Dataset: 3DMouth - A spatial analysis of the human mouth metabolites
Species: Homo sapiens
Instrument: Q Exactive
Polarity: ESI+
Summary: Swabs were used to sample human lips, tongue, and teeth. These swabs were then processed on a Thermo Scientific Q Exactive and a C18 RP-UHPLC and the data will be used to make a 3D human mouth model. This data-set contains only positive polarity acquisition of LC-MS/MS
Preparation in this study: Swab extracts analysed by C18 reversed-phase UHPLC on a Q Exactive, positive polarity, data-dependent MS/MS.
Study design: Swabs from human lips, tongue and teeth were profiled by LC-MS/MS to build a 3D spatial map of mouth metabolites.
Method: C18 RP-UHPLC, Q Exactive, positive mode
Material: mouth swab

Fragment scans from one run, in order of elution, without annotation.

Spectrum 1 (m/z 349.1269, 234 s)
strong (>30%): 349.1273
medium (5-30%): 90.9782 111.0451 114.0929 155.0715 173.0698 173.0823 217.1094
weak (<5%): 95.0323

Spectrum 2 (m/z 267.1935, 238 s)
strong (>30%): 80.0079 87.0452 95.0866 103.0764 109.1022 136.0625 162.1706 220.9087

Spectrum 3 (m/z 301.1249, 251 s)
strong (>30%): 301.1254
weak (<5%): 84.9609 96.8612 155.0725 163.9225 194.0134 198.2259 223.9146

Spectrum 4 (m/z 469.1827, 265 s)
strong (>30%): 469.1801
medium (5-30%): 133.0666 319.1163
weak (<5%): 103.0770 176.7894 292.2449 451.1803

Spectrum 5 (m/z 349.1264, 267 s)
strong (>30%): 349.1271
medium (5-30%): 90.9781 111.0453 114.0925 155.0721 173.0705
weak (<5%): 158.0019 173.0830 194.1245 209.9664 217.1092

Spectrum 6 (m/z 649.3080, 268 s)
strong (>30%): 155.0703 173.0833 217.1073
medium (5-30%): 111.0454 261.1379 268.7165 270.7173 501.8302 575.7014

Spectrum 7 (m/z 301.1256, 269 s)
strong (>30%): 301.1254
weak (<5%): 87.0452 123.1182 155.0716 191.0126 198.0042 254.2872

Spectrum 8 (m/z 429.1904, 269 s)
strong (>30%): 133.0649
medium (5-30%): 89.0611 103.0763 134.0699
weak (<5%): 133.0870 155.0714

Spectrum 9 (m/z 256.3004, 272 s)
strong (>30%): 140.0681 256.2996
medium (5-30%): 84.9611 144.1746 176.9385 196.1446 204.9336 232.9281 250.9392
weak (<5%): 158.9295 222.9470

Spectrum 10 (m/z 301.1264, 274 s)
strong (>30%): 301.1255
weak (<5%): 81.0715 84.9608 124.0954 132.8245 155.0717 157.1244 235.1416

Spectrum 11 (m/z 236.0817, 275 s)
strong (>30%): 155.0702 163.0278 213.9225 236.0803
medium (5-30%): 111.0455 159.0686 173.0833 183.9153 193.0996 201.9260 203.9416 214.0890 217.1107 231.9357

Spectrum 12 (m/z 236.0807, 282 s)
strong (>30%): 155.0702 163.0279 173.0814 213.9226 236.0802
medium (5-30%): 111.0444 172.0588 177.0574 193.1001 201.9249 203.9407 214.0892 217.1090 231.9364
